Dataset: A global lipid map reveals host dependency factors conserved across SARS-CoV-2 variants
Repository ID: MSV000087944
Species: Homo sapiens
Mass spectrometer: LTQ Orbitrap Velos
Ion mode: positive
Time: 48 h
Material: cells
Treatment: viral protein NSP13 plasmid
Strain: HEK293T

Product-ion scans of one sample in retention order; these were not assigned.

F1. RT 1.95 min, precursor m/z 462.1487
High, over 30% at m/z 445.0513.
Mid, 10 to 30% at m/z 377.0875, 380.0888, 443.5306.
Low, up to 10% at m/z 142.1739, 228.1278, 251.0401, 252.2536, 255.0710, 294.2880, 298.3179, 317.1145, 341.3676, 343.0466, 345.0229, 358.3778, 386.2792, 418.9557, 445.8270.

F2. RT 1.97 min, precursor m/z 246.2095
High, over 30% at m/z 228.2746.
Mid, 10 to 30% at m/z 155.1808, 205.0764.
Low, up to 10% at m/z 211.2028.

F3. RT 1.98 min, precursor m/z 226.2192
High, over 30% at m/z 86.0963, 136.8544, 142.1065, 150.1461, 209.2688.
Mid, 10 to 30% at m/z 87.1004, 93.1147, 97.1177, 108.0225, 136.0219, 155.1233, 167.9071, 182.0889.
Low, up to 10% at m/z 181.1541, 184.0229, 193.1863.

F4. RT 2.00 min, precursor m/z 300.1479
High, over 30% at m/z 282.3138, 283.3269.
Mid, 10 to 30% at m/z 169.0876, 195.9742, 212.2129, 218.2574, 241.0386.
Low, up to 10% at m/z 99.1110, 167.1024.

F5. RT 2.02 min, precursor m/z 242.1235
High, over 30% at m/z 182.1504, 224.2007, 225.1539.
Mid, 10 to 30% at m/z 166.2013, 207.1881, 213.2469.
Low, up to 10% at m/z 127.0211, 163.0582, 184.2100, 198.0543.

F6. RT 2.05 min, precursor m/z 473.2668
High, over 30% at m/z 294.2227, 315.1576, 333.2997, 388.9736, 390.9890, 455.7203, 456.4393.
Mid, 10 to 30% at m/z 157.0680, 216.2325, 281.2175, 302.7352, 357.0975, 375.2346, 385.0527, 397.1076, 405.0327, 409.4994, 415.4746, 429.4953, 463.2318.
Low, up to 10% at m/z 147.1139, 189.2157, 196.9663, 258.7173, 269.2854, 345.0210, 354.3804, 413.0191.

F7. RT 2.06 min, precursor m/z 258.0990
High, over 30% at m/z 258.0972.
Low, up to 10% at m/z 155.2015, 183.1366, 195.2153, 196.1312, 201.9047, 245.0577.

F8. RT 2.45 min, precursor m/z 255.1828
High, over 30% at m/z 155.1362, 173.0266, 187.0417, 195.2449, 209.1451, 223.0747, 237.1719.
Mid, 10 to 30% at m/z 112.9750, 137.0750, 141.0408, 179.1493, 228.2493.
Low, up to 10% at m/z 57.0712, 127.1657, 167.0841, 180.1657, 238.0752.

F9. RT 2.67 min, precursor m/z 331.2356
High, over 30% at m/z 185.1113.
Mid, 10 to 30% at m/z 199.0980, 256.1506.
Low, up to 10% at m/z 187.1209.

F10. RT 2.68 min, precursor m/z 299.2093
High, over 30% at m/z 198.1425.
Mid, 10 to 30% at m/z 256.2357, 267.2374.
Low, up to 10% at m/z 130.1746, 155.1323, 184.1456, 199.1495, 217.0097, 254.7771, 263.3056, 282.1302.

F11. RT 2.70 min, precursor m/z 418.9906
High, over 30% at m/z 104.9926, 186.9960.
Mid, 10 to 30% at m/z 172.9804.
Low, up to 10% at m/z 90.9769, 254.9844, 268.9995.

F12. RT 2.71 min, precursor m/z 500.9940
High, over 30% at m/z 104.9927, 186.9961, 268.9996.
Mid, 10 to 30% at m/z 172.9804, 254.9840.

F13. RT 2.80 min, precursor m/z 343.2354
High, over 30% at m/z 201.1431, 282.2394.
Mid, 10 to 30% at m/z 199.1080.
Low, up to 10% at m/z 116.1020, 325.2439.

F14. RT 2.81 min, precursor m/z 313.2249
High, over 30% at m/z 201.1794.
Mid, 10 to 30% at m/z 169.1205, 171.1788, 199.2344, 238.2662, 285.2709.
Low, up to 10% at m/z 116.0774, 197.1683, 205.0827, 212.2388, 239.3036, 255.2624, 268.3227, 295.2035.

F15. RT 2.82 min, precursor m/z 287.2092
High, over 30% at m/z 255.2461, 269.2413.
Mid, 10 to 30% at m/z 177.2198, 187.1973, 193.1714, 230.2156, 231.2195.
Low, up to 10% at m/z 71.0186, 97.0283, 118.1286, 186.2021, 194.1453, 199.1875, 202.2543, 241.0552.

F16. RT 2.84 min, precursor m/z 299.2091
High, over 30% at m/z 198.1761.
Mid, 10 to 30% at m/z 155.1160, 228.2291, 256.2302, 267.2836.
Low, up to 10% at m/z 137.0950, 199.2062, 210.0974, 221.0605, 224.1406, 239.1972, 254.3144, 282.3151.

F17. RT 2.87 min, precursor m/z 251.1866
High, over 30% at m/z 128.9541.
Mid, 10 to 30% at m/z 117.0917, 135.0454.
Low, up to 10% at m/z 95.0272, 126.8299, 204.9891.

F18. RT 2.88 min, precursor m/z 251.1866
High, over 30% at m/z 59.0551, 117.0557, 128.9319, 175.0915, 233.1988.
Mid, 10 to 30% at m/z 193.2173, 223.1835.
Low, up to 10% at m/z 133.1096, 177.1654, 195.2303, 219.0933.

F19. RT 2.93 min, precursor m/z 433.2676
High, over 30% at m/z 199.0996, 401.2053.
Mid, 10 to 30% at m/z 416.3571.
Low, up to 10% at m/z 130.0743, 351.0999, 415.2491.

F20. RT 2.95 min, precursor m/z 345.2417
High, over 30% at m/z 104.9926, 201.1631, 202.1640, 203.1660, 284.2598, 345.2446.
Mid, 10 to 30% at m/z 116.0708, 117.0752, 199.1468, 200.1484, 262.9829.
Low, up to 10% at m/z 110.0966, 118.0764, 128.9545, 133.1604, 151.1348, 177.1123, 198.1333, 247.7294, 252.9312.

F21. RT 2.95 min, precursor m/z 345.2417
High, over 30% at m/z 201.1572, 202.1572, 203.1760, 284.2850.
Low, up to 10% at m/z 116.0538, 117.0038, 199.2212, 200.1733, 234.1664, 263.0476, 283.2533.

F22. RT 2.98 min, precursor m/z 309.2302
High, over 30% at m/z 117.0424, 175.1039.
Mid, 10 to 30% at m/z 59.0166, 193.1665, 233.2537, 251.2644, 291.2692.
Low, up to 10% at m/z 101.0929.

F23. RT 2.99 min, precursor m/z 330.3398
High, over 30% at m/z 211.9778, 248.2180, 251.0703, 253.0885, 255.1566, 256.1674, 268.2704, 271.3133, 312.2893, 313.2914.
Mid, 10 to 30% at m/z 134.8676, 176.9379, 198.1803, 201.1578, 226.2744, 240.1686, 249.0869, 275.1685, 294.3510.
Low, up to 10% at m/z 117.1204, 123.1636, 251.8394.

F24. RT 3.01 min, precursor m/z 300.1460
High, over 30% at m/z 300.1459.
Low, up to 10% at m/z 95.9136, 120.8606, 121.9174, 131.0947, 179.7863, 221.8296, 253.9334, 254.2130, 255.2161, 297.7537.

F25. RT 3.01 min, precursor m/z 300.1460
High, over 30% at m/z 254.2162, 282.1926, 283.2281.
Mid, 10 to 30% at m/z 268.3234, 271.3354.
Low, up to 10% at m/z 123.0198, 211.1539, 226.2014, 238.2697, 243.2809, 256.0081, 258.2500.

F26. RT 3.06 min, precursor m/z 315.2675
High, over 30% at m/z 254.2124, 315.2651.

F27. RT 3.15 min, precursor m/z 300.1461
High, over 30% at m/z 300.1461.
Low, up to 10% at m/z 102.8768, 113.1457, 163.7951, 172.8003, 254.2121, 255.2160, 258.2491.

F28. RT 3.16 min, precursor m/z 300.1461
High, over 30% at m/z 254.2387, 282.2701, 283.2323.
Mid, 10 to 30% at m/z 198.1837, 229.1618, 269.2158, 281.3124.
Low, up to 10% at m/z 81.0863, 98.1149, 172.1502, 173.2191, 178.0910, 179.1019, 190.1726, 199.0355, 238.2774, 242.2987, 243.0923, 253.2556.

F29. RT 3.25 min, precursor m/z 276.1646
High, over 30% at m/z 171.1140, 218.2687.
Mid, 10 to 30% at m/z 202.1323, 220.0146, 241.2737, 248.2385, 258.2458, 259.0576.
Low, up to 10% at m/z 90.8838, 117.1498, 172.0823, 257.1791.

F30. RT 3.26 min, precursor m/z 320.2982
High, over 30% at m/z 209.9006, 227.2460, 290.3224, 302.2791, 303.1697.
Mid, 10 to 30% at m/z 251.0877, 288.2461, 304.2360.
Low, up to 10% at m/z 135.0702, 160.1268, 188.2023, 239.0115, 275.2863, 276.0129, 277.0105, 278.9352, 284.1463.

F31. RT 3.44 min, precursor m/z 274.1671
High, over 30% at m/z 239.2918, 256.0785, 257.2818.
Mid, 10 to 30% at m/z 123.1179, 233.1804.
Low, up to 10% at m/z 75.0909, 141.1695, 172.0853, 243.2098.

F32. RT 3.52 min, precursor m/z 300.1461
High, over 30% at m/z 300.1461.
Low, up to 10% at m/z 101.8635, 107.9301, 114.8558, 153.8963, 166.0342, 169.1895, 177.8882, 254.2131, 255.2155, 261.0092, 282.2440, 283.8620.

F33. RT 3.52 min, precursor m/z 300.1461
High, over 30% at m/z 254.2457, 282.3398, 283.2263.
Mid, 10 to 30% at m/z 238.2890, 255.1536, 269.2093, 290.2888.
Low, up to 10% at m/z 97.8799, 149.0735, 206.1709, 225.2122, 246.2205, 258.1553, 268.2953, 271.1783, 292.0244.

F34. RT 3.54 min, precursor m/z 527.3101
High, over 30% at m/z 445.0847, 465.3724, 469.4715, 487.6882, 490.9808, 492.4658, 509.4013, 510.4590.
Mid, 10 to 30% at m/z 235.0888, 246.3105, 263.2723, 265.2824, 306.3426, 369.2390, 370.2787, 380.9860, 386.9546, 409.0036, 433.2901, 438.2414, 441.4881, 446.1484, 459.3784, 466.2910, 468.6784, 471.4401, 474.3913, 475.4086, 483.2041.
Low, up to 10% at m/z 124.0271, 177.1593, 189.2118, 279.1990, 305.2550, 314.2815, 457.7466.

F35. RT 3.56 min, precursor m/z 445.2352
High, over 30% at m/z 363.0891, 428.4910, 429.1564.
Mid, 10 to 30% at m/z 273.7640, 361.1798, 385.1931, 393.4564, 437.0124.
Low, up to 10% at m/z 228.0210, 249.9549, 256.1544, 262.1706, 284.3426, 286.1744, 305.1959, 317.3445, 341.0681, 359.2367, 360.1139, 363.8819, 409.2336, 409.8751, 413.3782, 426.3620, 427.3642.

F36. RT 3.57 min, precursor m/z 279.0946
High, over 30% at m/z 133.1715, 173.1892, 195.1433, 205.0036, 261.1894.
Mid, 10 to 30% at m/z 127.1353, 149.0367, 151.0388, 177.1009, 217.0478, 221.0636.
Low, up to 10% at m/z 57.0814, 72.0765, 137.0983, 141.0871, 146.1922, 157.0194, 159.2090, 167.0722, 179.0692, 193.1073, 197.1653, 223.1347, 233.2415, 248.7716, 262.1857.

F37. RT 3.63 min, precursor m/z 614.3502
High, over 30% at m/z 291.2619, 330.3083, 386.3887, 415.3366, 532.4697, 540.9711, 547.5613, 554.2836, 579.4805, 596.3882, 597.5015.
Mid, 10 to 30% at m/z 135.0732, 175.0074, 221.1497, 253.2189, 312.3662, 358.2817, 368.4534, 492.4551, 499.0416, 529.3163, 543.5231, 555.1763, 592.4226, 605.5262.
Low, up to 10% at m/z 117.0401, 289.2891, 340.3925, 357.1163, 372.4605, 439.1529, 464.8055, 470.5073, 509.4152, 568.3102, 570.5947.

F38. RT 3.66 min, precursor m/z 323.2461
High, over 30% at m/z 133.0750, 217.2119, 239.1473.
Mid, 10 to 30% at m/z 177.1119.
Low, up to 10% at m/z 151.1932, 221.1807, 235.2734, 279.3040, 305.2974.

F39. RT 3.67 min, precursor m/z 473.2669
High, over 30% at m/z 391.3488, 415.2675, 424.3506, 456.2338, 461.7992.
Mid, 10 to 30% at m/z 229.8463, 256.1632, 269.1564, 274.1208, 301.2621, 305.9249, 337.2537, 353.2976, 357.1924, 368.3340, 383.3684, 413.3804, 431.1919, 433.2698, 438.2172, 441.2181, 457.0651, 464.2906, 464.9056.
Low, up to 10% at m/z 163.1167, 206.0523, 225.0753, 245.0463, 261.0680, 285.0532, 305.1624, 311.0761, 318.1897, 327.0144, 372.3084, 373.0753.

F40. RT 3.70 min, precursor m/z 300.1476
High, over 30% at m/z 282.3371, 283.2855.
Mid, 10 to 30% at m/z 268.2969, 270.0984, 281.3360.
Low, up to 10% at m/z 122.0298, 124.0399, 137.1673, 181.1002, 188.9921, 212.2692, 214.0980, 221.1817, 230.1555, 240.0794, 242.1104, 259.9947, 265.2637.
